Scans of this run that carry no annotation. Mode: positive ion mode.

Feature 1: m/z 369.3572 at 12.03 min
strong (>30%): 369.357
medium (5-30%): 147.119 95.087 81.072 109.103 161.135 135.119 107.087 67.056 69.072

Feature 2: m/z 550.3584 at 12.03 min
strong (>30%): 184.076 550.358 86.098
medium (5-30%): 125.002 60.083
weak (<5%): 71.075 104.109 67.069 98.986

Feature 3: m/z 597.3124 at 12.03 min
strong (>30%): 337.278 579.301 67.056 81.072 98.986 95.087
medium (5-30%): 561.290 184.076 69.072 155.013

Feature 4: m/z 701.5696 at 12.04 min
strong (>30%): 184.076 701.569 86.098
medium (5-30%): 125.002 60.083
weak (<5%): 71.075 104.109 98.986

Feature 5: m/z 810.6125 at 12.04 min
strong (>30%): 184.076 810.611 86.098
medium (5-30%): 125.002 60.083
weak (<5%): 71.075 98.986 104.109 185.079

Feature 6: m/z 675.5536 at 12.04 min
strong (>30%): 184.076 675.553 86.098
medium (5-30%): 125.002 60.083
weak (<5%): 71.075 104.109 98.986

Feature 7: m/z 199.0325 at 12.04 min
strong (>30%): 125.005 158.005 176.016 106.994
medium (5-30%): 97.010 74.098 148.021 146.963 128.953 158.964

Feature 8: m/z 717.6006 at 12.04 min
strong (>30%): 184.076 717.603 86.098
medium (5-30%): 125.002 60.083
weak (<5%): 104.109 71.075 98.986

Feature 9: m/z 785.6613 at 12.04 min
strong (>30%): 184.076 86.098
medium (5-30%): 125.002 185.080 60.083 87.102
weak (<5%): 71.075 98.986 104.109 186.081

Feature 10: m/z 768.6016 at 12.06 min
strong (>30%): 184.076 768.597 86.098
medium (5-30%): 125.002 60.083 627.543
weak (<5%): 71.075 104.109 98.986 57.072

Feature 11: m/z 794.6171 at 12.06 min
strong (>30%): 184.076 794.616 86.098
medium (5-30%): 125.002 60.083
weak (<5%): 71.075 104.109 98.986

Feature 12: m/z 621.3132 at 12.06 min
strong (>30%): 361.279 603.302 98.986 91.056 67.056
medium (5-30%): 287.241 93.072 81.072 79.056 269.230

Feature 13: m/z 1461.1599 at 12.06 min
strong (>30%): 184.076 86.098
medium (5-30%): 125.002 1461.158 60.083 71.075 98.986
weak (<5%): 104.109 56.051

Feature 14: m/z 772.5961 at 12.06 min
strong (>30%): 184.076 772.596 86.098
medium (5-30%): 125.002 60.083 71.075
weak (<5%): 104.109 98.986

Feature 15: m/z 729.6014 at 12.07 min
strong (>30%): 184.076 729.602 86.098
medium (5-30%): 125.002 60.083
weak (<5%): 104.109 71.075 98.986

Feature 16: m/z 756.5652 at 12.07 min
strong (>30%): 184.076 756.565 86.098
medium (5-30%): 125.002 60.083
weak (<5%): 71.075 104.109 98.986

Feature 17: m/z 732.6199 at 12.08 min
strong (>30%): 184.076 86.098
medium (5-30%): 125.002 60.083 185.080
weak (<5%): 71.075 104.109 98.986 87.102

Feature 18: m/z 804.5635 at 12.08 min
strong (>30%): 804.563 86.098
medium (5-30%): 146.984 184.076 71.075 125.002 57.072 67.056 95.087
weak (<5%): 91.056

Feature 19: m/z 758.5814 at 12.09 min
strong (>30%): 184.076 758.580 86.098
medium (5-30%): 125.002 60.083
weak (<5%): 71.075 98.986 104.109

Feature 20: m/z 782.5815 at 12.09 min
strong (>30%): 184.076 782.580 86.098
medium (5-30%): 125.002 60.083
weak (<5%): 71.075 98.986 104.109

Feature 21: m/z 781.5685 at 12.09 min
strong (>30%): 184.076 781.565 86.098
medium (5-30%): 125.002 185.080 60.083 146.984 71.075 87.102
weak (<5%): 98.986

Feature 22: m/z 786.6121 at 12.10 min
strong (>30%): 184.076 786.610 86.098
medium (5-30%): 125.002 60.083
weak (<5%): 71.075 185.079 98.986 104.109

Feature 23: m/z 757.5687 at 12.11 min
strong (>30%): 184.076 86.098
medium (5-30%): 125.002 185.080 60.083
weak (<5%): 71.075 104.109 87.101 98.986

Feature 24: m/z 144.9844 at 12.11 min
strong (>30%): 121.968
medium (5-30%): 62.931 99.046 144.984 127.041 71.051
weak (<5%): 103.958 57.035 81.035

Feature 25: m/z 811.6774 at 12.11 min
strong (>30%): 184.076 86.098
medium (5-30%): 125.002 185.080 60.082
weak (<5%): 71.075 87.102 98.986 104.109

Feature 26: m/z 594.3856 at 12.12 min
strong (>30%): 184.076 594.386 86.098
medium (5-30%): 125.002 60.083 104.109
weak (<5%): 71.075 98.986

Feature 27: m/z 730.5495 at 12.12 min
strong (>30%): 184.076 86.098
medium (5-30%): 125.002 60.083 185.080
weak (<5%): 104.109 71.075 98.986 87.102

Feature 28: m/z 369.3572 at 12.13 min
strong (>30%): 369.357
medium (5-30%): 95.087 147.119 81.072 161.135 109.103 135.119 83.088 67.056 105.072

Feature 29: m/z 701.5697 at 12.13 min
strong (>30%): 184.076 701.569 86.098
medium (5-30%): 125.002 60.082
weak (<5%): 71.075 104.109 98.986

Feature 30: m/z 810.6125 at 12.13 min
strong (>30%): 184.076 810.612 86.098
medium (5-30%): 125.002 60.083
weak (<5%): 71.075 98.986 104.109

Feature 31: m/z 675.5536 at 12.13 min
strong (>30%): 184.076 675.553 86.098
medium (5-30%): 125.002 60.083
weak (<5%): 71.075 104.109 98.986

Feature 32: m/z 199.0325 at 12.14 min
strong (>30%): 125.005 158.005 176.016 106.994
medium (5-30%): 97.010 74.098 148.021 146.963 128.953 55.936

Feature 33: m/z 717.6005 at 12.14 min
strong (>30%): 184.076 717.602 86.098
medium (5-30%): 125.002 60.083
weak (<5%): 104.109 71.075 98.986

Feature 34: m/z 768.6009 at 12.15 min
strong (>30%): 184.076 768.598 86.098
medium (5-30%): 125.002 60.083 627.543
weak (<5%): 71.075 98.986 104.109 57.072

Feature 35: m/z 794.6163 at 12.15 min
strong (>30%): 184.076 794.615 86.098
medium (5-30%): 125.002 60.082
weak (<5%): 71.075 104.109 98.986

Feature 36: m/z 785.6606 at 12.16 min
strong (>30%): 184.076 86.098
medium (5-30%): 125.002 185.080 60.082
weak (<5%): 87.102 71.075 98.986 104.109 186.081

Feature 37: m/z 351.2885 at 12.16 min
strong (>30%): 184.076 262.257
medium (5-30%): 86.098 125.002 342.283 82.067 263.260 60.083 57.072 185.080

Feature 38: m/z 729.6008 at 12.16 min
strong (>30%): 184.076 729.602 86.098
medium (5-30%): 125.002 60.083
weak (<5%): 104.109 71.075 98.986

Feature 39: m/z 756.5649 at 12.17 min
strong (>30%): 184.076 756.564 86.098
medium (5-30%): 125.002 60.083
weak (<5%): 71.075 104.109 98.986

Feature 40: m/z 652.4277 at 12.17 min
strong (>30%): 184.076 652.428 86.098
medium (5-30%): 125.002 60.083
weak (<5%): 104.109 98.986 71.075

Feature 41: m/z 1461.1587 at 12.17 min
strong (>30%): 184.076 86.098
medium (5-30%): 125.002 1461.158 60.083 71.075 98.986
weak (<5%): 104.109 56.051

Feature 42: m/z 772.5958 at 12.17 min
strong (>30%): 184.076 772.596 86.098
medium (5-30%): 125.002 60.083
weak (<5%): 104.109 71.075 98.986

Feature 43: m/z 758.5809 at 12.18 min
strong (>30%): 184.076 758.580 86.098
medium (5-30%): 125.002 60.082
weak (<5%): 71.075 98.986 104.109

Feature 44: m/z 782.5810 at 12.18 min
strong (>30%): 184.076 782.581 86.098
medium (5-30%): 125.002 60.083
weak (<5%): 71.075 98.986 104.109

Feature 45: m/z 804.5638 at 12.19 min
strong (>30%): 804.563 86.098
medium (5-30%): 146.984 184.076 57.072 71.075 125.002
weak (<5%): 95.087 91.056 67.056

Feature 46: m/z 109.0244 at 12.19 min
strong (>30%): 86.008 87.006 98.015
medium (5-30%): 95.014 74.999 109.024 77.003 96.012 67.056
weak (<5%): 89.010

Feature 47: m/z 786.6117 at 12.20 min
strong (>30%): 184.076 786.610 86.098
medium (5-30%): 125.002 60.083
weak (<5%): 71.075 98.986 185.080 104.109

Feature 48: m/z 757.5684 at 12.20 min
strong (>30%): 184.076 86.098
medium (5-30%): 125.002 185.080 60.082 71.075
weak (<5%): 104.109 98.986 87.102

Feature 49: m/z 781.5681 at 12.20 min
strong (>30%): 184.076 781.565 86.098
medium (5-30%): 125.002 185.080 146.984 60.082 71.075
weak (<5%): 104.109 87.102

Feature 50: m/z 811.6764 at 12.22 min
strong (>30%): 184.076 86.098
medium (5-30%): 125.002 185.080 60.083
weak (<5%): 71.075 98.986 87.102 104.109

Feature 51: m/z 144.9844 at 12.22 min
strong (>30%): 121.968 62.931
medium (5-30%): 99.046 144.984 127.041 71.051 103.957

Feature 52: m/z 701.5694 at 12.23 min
strong (>30%): 184.076 701.569 86.098
medium (5-30%): 125.002 60.083
weak (<5%): 71.075 104.109 98.986

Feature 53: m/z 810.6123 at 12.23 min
strong (>30%): 184.076 810.611 86.098
medium (5-30%): 125.002 60.082
weak (<5%): 71.075 98.986 104.109

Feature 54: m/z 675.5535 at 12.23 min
strong (>30%): 184.076 675.553 86.098
medium (5-30%): 125.002 60.082
weak (<5%): 71.075 98.986 104.109

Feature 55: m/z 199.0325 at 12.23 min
strong (>30%): 125.005 158.005 176.016 106.994
medium (5-30%): 97.010 74.098 148.021 146.964 128.953 78.999

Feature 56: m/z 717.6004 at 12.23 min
strong (>30%): 184.076 717.602 86.098
medium (5-30%): 125.002 60.082
weak (<5%): 71.075 104.109 98.986

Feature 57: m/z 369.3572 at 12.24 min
strong (>30%): 369.357
medium (5-30%): 147.119 95.087 81.072 109.103 161.135 135.119 105.072 69.072 133.103

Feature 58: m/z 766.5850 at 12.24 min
strong (>30%): 184.076 766.584 86.098
medium (5-30%): 125.002 60.082 71.075
weak (<5%): 104.109 98.986 625.526

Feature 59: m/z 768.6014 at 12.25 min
strong (>30%): 184.076 768.597 86.098
medium (5-30%): 125.002 60.082 627.543
weak (<5%): 104.109 71.075 98.986 57.072

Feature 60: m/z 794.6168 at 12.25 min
strong (>30%): 184.076 794.616 86.098
medium (5-30%): 125.002 60.083
weak (<5%): 71.075 104.109 98.986

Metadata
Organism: Homo sapiens
Study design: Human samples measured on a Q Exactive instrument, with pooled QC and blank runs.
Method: Q Exactive
Data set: data grenoble-08-06-2020-blabla
Repository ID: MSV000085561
